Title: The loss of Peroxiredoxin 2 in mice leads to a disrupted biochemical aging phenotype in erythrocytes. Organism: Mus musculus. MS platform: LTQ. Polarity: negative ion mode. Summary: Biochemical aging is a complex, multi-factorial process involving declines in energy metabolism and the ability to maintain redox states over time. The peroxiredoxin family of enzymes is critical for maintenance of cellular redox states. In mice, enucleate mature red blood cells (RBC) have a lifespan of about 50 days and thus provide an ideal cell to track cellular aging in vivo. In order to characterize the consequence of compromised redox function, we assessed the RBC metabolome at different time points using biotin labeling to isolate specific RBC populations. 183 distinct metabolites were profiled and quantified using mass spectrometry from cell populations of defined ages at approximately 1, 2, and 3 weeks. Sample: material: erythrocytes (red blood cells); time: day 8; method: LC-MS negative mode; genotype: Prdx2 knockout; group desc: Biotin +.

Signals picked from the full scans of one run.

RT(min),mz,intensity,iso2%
6.14,377.5,3.8e3,-
6.14,620.1,1.1e4,-
6.14,298.4,9.9e3,-
6.14,300.4,9.5e3,-
6.14,883.2,8.6e3,-
6.14,693.6,7.5e3,-
6.14,806.1,5.7e3,-
6.14,421.5,5.6e3,-
6.14,491.1,5.6e3,-
6.14,315.1,5.5e3,-
6.14,596.3,4.7e3,-
6.15,750.1,1.6e4,-
6.15,328.3,8.2e3,-
6.15,191.2,7.7e3,-
6.15,652.7,7.4e3,-
6.15,687.8,7.2e3,-
6.15,400.9,6.3e3,-
6.15,356.5,5.9e3,-
6.15,552.5,4.9e3,-
6.15,342.1,4.6e3,-
6.15,110.2,3.0e3,-
6.15,263.2,2.9e3,-
6.15,440.3,2.8e3,-
6.16,374.2,8.3e3,-
6.16,425.2,7.5e3,-
6.16,618.7,7.4e3,-
6.16,706.9,7.1e3,-
6.16,777.1,6.1e3,-
6.16,818.8,5.4e3,-
6.16,433.4,4.4e3,-
6.16,719.6,1.5e4,-
6.16,723.5,1.4e4,24
6.16,506.3,1.2e4,-
6.16,849.2,1.1e4,-
6.16,373.5,9.5e3,-
6.16,889.3,9.2e3,-
6.16,420.6,7.9e3,-
6.16,709.8,7.8e3,-
6.16,806.8,6.3e3,-
6.16,357.8,5.7e3,-
6.16,689.5,5.7e3,-
6.16,423.7,5.6e3,-
6.16,461.4,5.5e3,-
6.16,564.6,5.0e3,-
6.16,389.1,4.8e3,-
6.16,422.5,4.4e3,-
6.16,379.4,4.2e3,-
6.16,521.3,4.1e3,-
6.16,914.5,3.7e3,-
6.17,359.1,1.0e4,-
6.17,334.5,8.3e3,-
6.17,681.1,7.2e3,-
6.17,692.0,6.5e3,-
6.17,216.3,5.3e3,-
6.17,268.3,5.2e3,-
6.17,689.0,5.0e3,-
6.17,669.6,3.7e3,-
6.17,622.7,3.1e3,-
6.18,721.7,1.0e4,-
6.18,312.4,6.5e3,-
6.18,681.8,5.2e3,-
6.18,689.9,4.3e3,-
6.18,817.1,3.9e3,-
6.18,736.1,1.5e4,-
6.18,708.0,8.5e3,-
6.18,592.6,8.4e3,-
6.18,644.7,8.3e3,-
6.18,505.1,6.9e3,-
6.18,413.2,6.1e3,-
6.18,638.8,5.9e3,-
6.18,696.1,4.3e3,-
6.18,384.7,4.1e3,-
6.18,716.8,3.9e3,-
6.18,745.6,3.7e3,-
6.18,702.7,3.5e3,-
6.18,598.1,2.5e3,-
6.19,303.4,9.4e3,-
6.19,866.2,8.6e3,-
6.19,667.4,8.3e3,-
6.19,505.6,8.1e3,-
6.19,880.6,6.8e3,-
6.19,374.8,6.3e3,-
6.19,711.2,5.3e3,-
6.19,674.7,5.2e3,-
6.19,439.5,5.0e3,-
6.19,310.4,5.0e3,-
6.19,901.0,4.2e3,-
6.19,701.6,4.1e3,-
6.19,824.9,3.8e3,-
6.19,826.6,3.1e3,-
6.20,830.4,1.3e4,-
6.20,751.1,8.0e3,-
6.20,705.5,6.1e3,-
6.20,807.4,5.4e3,-
6.20,915.4,5.4e3,-
6.20,265.2,5.0e3,-
6.20,432.5,4.6e3,-
6.20,658.6,4.4e3,-
6.20,608.7,3.9e3,-
6.20,824.1,3.9e3,-
6.20,676.6,3.6e3,-
6.20,762.6,9.9e3,-
6.20,709.3,9.3e3,-
6.20,844.4,7.6e3,-
6.20,382.6,7.4e3,-
6.20,818.1,7.1e3,-
6.20,370.5,6.4e3,-
6.20,407.8,5.5e3,-
6.20,240.2,5.3e3,-
6.20,140.3,5.0e3,-
6.20,537.4,4.8e3,-
6.20,368.4,4.6e3,-
6.20,453.5,4.4e3,-
6.20,224.1,4.2e3,-
6.20,864.2,3.8e3,-
6.20,456.1,3.7e3,-
6.20,931.1,3.4e3,-
6.20,507.9,3.0e3,-
6.20,727.9,2.3e3,-
6.21,363.3,9.0e3,-
6.21,703.5,4.3e3,-
6.21,741.0,3.4e3,-
6.21,497.3,3.3e3,-
6.22,819.5,1.3e4,-
6.22,371.3,7.0e3,-
6.22,188.2,6.0e3,-
6.22,273.3,5.5e3,-
6.22,380.7,4.7e3,-
6.22,344.2,4.6e3,-
6.22,521.6,3.4e3,-
6.22,276.5,8.3e3,-
6.22,879.4,7.0e3,-
6.22,342.6,4.4e3,-
6.22,377.2,3.8e3,-
6.22,625.3,3.6e3,-
6.23,324.5,7.4e3,-
6.23,352.5,5.7e3,-
6.23,842.0,5.0e3,-
6.23,555.6,4.7e3,-
6.23,868.4,4.6e3,-
6.23,901.6,2.6e3,-
6.24,400.5,7.7e3,-
6.24,258.6,6.4e3,-
6.24,192.4,4.9e3,-
6.24,361.6,4.7e3,-
6.24,520.7,4.6e3,-
6.24,808.3,4.5e3,-
6.24,434.4,2.3e3,-
6.25,398.7,8.5e3,-
6.25,885.2,7.4e3,-
6.25,128.2,4.7e3,-
6.25,460.7,4.6e3,-
6.25,817.5,4.0e3,-
6.25,888.7,3.9e3,-
6.25,593.5,3.6e3,-
6.25,704.4,3.6e3,-
6.25,627.4,3.4e3,-
6.25,624.6,3.2e3,-
6.25,449.4,2.4e3,-
6.25,330.6,1.1e4,-
6.25,638.5,7.5e3,-
6.25,680.7,6.0e3,-
6.25,477.5,6.0e3,-
6.25,370.9,5.1e3,-
6.25,588.6,4.8e3,-
6.25,192.1,4.2e3,-
6.25,390.8,4.1e3,-
6.25,442.2,4.0e3,-
6.25,204.3,3.9e3,-
6.25,304.9,3.5e3,-
6.25,655.6,3.5e3,-
6.25,438.5,3.1e3,-
6.25,375.5,3.0e3,-
6.25,777.7,2.6e3,-
6.25,865.5,2.4e3,-
6.25,670.4,2.2e3,-
6.26,554.6,1.2e4,-
6.26,666.1,8.7e3,-
6.26,606.6,8.1e3,-
6.26,392.6,7.2e3,-
6.26,506.0,6.9e3,-
6.26,441.5,6.5e3,-
6.26,652.7,5.6e3,-
6.26,442.7,5.3e3,-
6.26,930.7,4.1e3,-
6.26,708.5,3.8e3,-
6.26,806.5,3.3e3,-
6.26,290.2,3.2e3,-
6.26,287.4,3.2e3,-
6.26,565.7,3.2e3,-
6.26,745.8,3.1e3,-
6.26,628.1,2.8e3,-
6.26,493.3,2.6e3,-
6.26,882.3,2.4e3,-
6.26,428.4,2.4e3,-
6.26,391.5,2.3e3,-
6.27,845.6,1.5e4,-
6.27,506.6,1.2e4,-
6.27,373.1,1.0e4,-
6.27,570.6,9.7e3,-
6.27,464.8,8.0e3,-
6.27,689.0,6.2e3,-
6.27,400.0,5.9e3,-
6.27,393.5,5.1e3,-
6.27,508.5,4.4e3,-
6.27,707.8,4.3e3,-
6.27,462.5,4.1e3,-
6.27,397.4,3.8e3,-
6.27,656.5,3.2e3,-
6.27,289.2,3.1e3,-
6.27,657.3,2.8e3,-
6.27,504.5,2.2e3,-
6.27,740.6,2.1e3,-
6.27,424.1,1.5e3,-
6.27,425.3,1.5e4,-
6.27,162.2,1.2e4,-
6.27,660.8,9.6e3,-
6.27,692.2,7.6e3,-
6.27,397.0,7.4e3,-
6.27,870.2,6.6e3,-
6.27,872.3,5.6e3,-
6.27,495.3,4.2e3,-
6.27,711.1,3.5e3,-
6.27,427.3,3.5e3,-
6.27,476.4,3.4e3,-
6.27,236.2,3.1e3,-
6.27,665.7,3.1e3,-
6.27,350.6,3.0e3,-
6.27,304.3,2.8e3,-
6.27,644.7,2.4e3,-
6.27,288.0,2.1e3,-
6.28,341.4,4.1e3,-
6.28,314.7,4.1e3,-
6.28,275.2,3.8e3,-
6.28,677.4,3.6e3,-
6.28,552.6,2.5e3,-
6.28,626.9,2.4e3,-
6.28,474.5,2.4e3,-
6.28,465.4,1.9e3,-
6.29,842.4,2.4e3,-
6.29,231.1,7.7e3,-
6.30,242.8,1.5e4,-
6.30,280.3,6.2e3,-
6.30,338.4,6.1e3,-
6.30,763.9,4.1e3,-
6.30,439.8,3.6e3,-
6.30,376.5,3.1e3,-
6.31,136.1,1.1e4,-
6.31,398.5,5.2e3,-
6.31,417.0,4.1e3,-
6.31,387.5,3.5e3,-
6.31,421.3,3.0e3,-
6.31,386.5,2.5e3,-
6.31,491.9,1.7e3,-
6.31,503.5,1.6e3,-
6.31,119.1,1.4e4,-
6.31,356.7,6.5e3,-
6.31,323.1,4.1e3,-
6.31,431.0,3.7e3,-
6.31,265.0,3.5e3,-
6.31,429.6,3.2e3,-
6.31,500.5,2.6e3,-
6.31,471.9,2.5e3,-
6.31,597.5,2.4e3,-
6.31,419.7,2.2e3,-
6.31,895.1,1.6e3,-
6.31,556.6,1.4e3,-
6.32,118.2,5.4e3,-
6.32,272.3,3.8e3,-
6.32,343.8,3.5e3,-
6.32,380.1,3.0e3,-
6.32,385.6,2.6e3,-
6.32,522.6,2.4e3,-
6.32,523.7,2.4e3,-
6.32,397.6,2.3e3,-
6.32,396.1,2.2e3,-
6.32,424.5,2.1e3,-
6.32,262.3,1.8e3,-
6.32,349.7,1.7e3,-
6.32,827.2,1.7e3,-
6.32,383.5,1.6e3,-
6.32,568.6,1.4e3,-
6.32,564.7,1.4e3,-
6.33,334.6,6.3e3,-
6.33,440.6,5.7e3,-
6.33,460.5,4.2e3,-
6.33,202.2,3.9e3,-
6.33,484.6,3.1e3,-
6.33,493.1,2.3e3,-
6.33,263.2,2.2e3,-
6.33,305.2,1.8e3,-
6.33,427.0,1.7e3,-
6.33,628.5,1.6e3,-
6.33,526.6,1.6e3,-
6.33,702.6,1.4e3,-
6.33,552.4,1.4e3,-
6.33,802.7,1.3e3,-
6.34,328.7,7.3e3,-
6.34,401.5,4.3e3,-
6.34,417.6,4.1e3,-
6.34,378.6,4.1e3,-
6.34,142.2,4.0e3,-
6.34,445.7,3.9e3,-
6.34,429.2,3.8e3,-
6.34,482.6,3.1e3,-
6.34,560.0,2.2e3,-
6.34,524.1,2.1e3,-
6.34,485.6,2.0e3,-
6.34,425.8,1.9e3,-
6.34,470.4,1.6e3,-
6.34,582.4,1.6e3,-
6.34,806.6,1.6e3,-
6.34,449.0,1.6e3,-
6.34,929.9,1.5e3,-
6.34,514.8,1.5e3,-
6.34,383.1,1.4e3,-
6.34,329.2,7.4e3,-
6.34,343.0,4.8e3,-
6.34,274.1,3.3e3,-
6.34,502.5,3.3e3,-
6.34,371.8,2.5e3,-
6.34,110.2,2.2e3,-
6.34,530.4,1.5e3,-
6.34,705.6,1.4e3,-
6.34,586.2,1.3e3,-
6.35,258.4,9.5e3,-
6.35,312.3,4.1e3,-
6.35,315.6,3.9e3,-
6.35,374.7,3.6e3,-
6.35,379.5,2.8e3,-
6.35,439.2,2.3e3,-
6.35,307.3,2.1e3,-
6.36,300.3,5.6e3,-
6.36,260.0,4.2e3,-
6.36,375.2,4.1e3,-
6.36,380.4,3.8e3,-
6.36,226.2,3.7e3,-
6.36,326.5,3.5e3,-
6.36,438.1,2.8e3,-
6.36,407.7,2.5e3,-
6.36,288.6,2.5e3,-
6.36,350.5,2.5e3,-
6.36,522.8,2.1e3,-
6.36,456.1,2.1e3,-
6.36,600.6,1.8e3,-
6.36,536.7,1.8e3,-
6.36,479.9,1.7e3,-
6.36,515.9,1.5e3,-
6.36,389.8,1.5e3,-
6.37,324.9,4.7e3,-
6.37,426.5,3.5e3,-
6.37,395.4,2.8e3,-
6.37,857.3,2.5e3,-
6.37,308.4,2.4e3,-
6.37,428.6,2.2e3,-
6.37,344.3,2.0e3,-
6.37,377.7,1.8e3,-
6.37,619.0,1.7e3,-
6.37,473.1,1.5e3,-
6.37,532.0,1.5e3,-
6.37,635.1,1.3e3,-
6.37,418.5,5.2e3,-
6.37,314.4,4.9e3,-
6.37,265.2,3.5e3,-
6.37,345.6,3.4e3,-
6.37,396.5,2.7e3,-
6.37,416.7,2.7e3,-
6.37,590.2,2.2e3,-
6.37,394.7,2.2e3,-
6.37,575.5,1.9e3,-
6.37,524.6,1.8e3,-
6.37,384.2,1.7e3,-
6.37,490.8,1.6e3,-
6.37,623.8,1.4e3,-
6.38,274.8,4.6e3,-
6.38,508.6,3.0e3,-
6.38,503.4,2.4e3,-
6.38,374.0,1.7e3,-
6.38,542.7,1.6e3,-
6.38,504.6,1.6e3,-
6.38,557.4,1.5e3,-
6.39,302.5,4.1e3,-
6.39,669.7,1.9e3,-
6.39,477.9,2.7e3,-
6.39,420.7,1.8e3,-
6.39,534.7,1.7e3,-
6.39,822.3,1.5e3,-
6.39,434.6,1.5e3,-
6.39,387.8,1.3e3,-
6.40,494.6,2.1e3,-
6.40,612.8,2.1e3,-
6.40,466.5,2.1e3,-
6.40,443.4,2.0e3,-
6.40,410.7,2.0e3,-
6.40,941.6,1.9e3,-
6.40,323.6,1.9e3,-
6.40,673.2,1.5e3,-
6.41,312.5,4.2e3,-
6.41,478.8,2.5e3,-
6.41,493.4,1.8e3,-
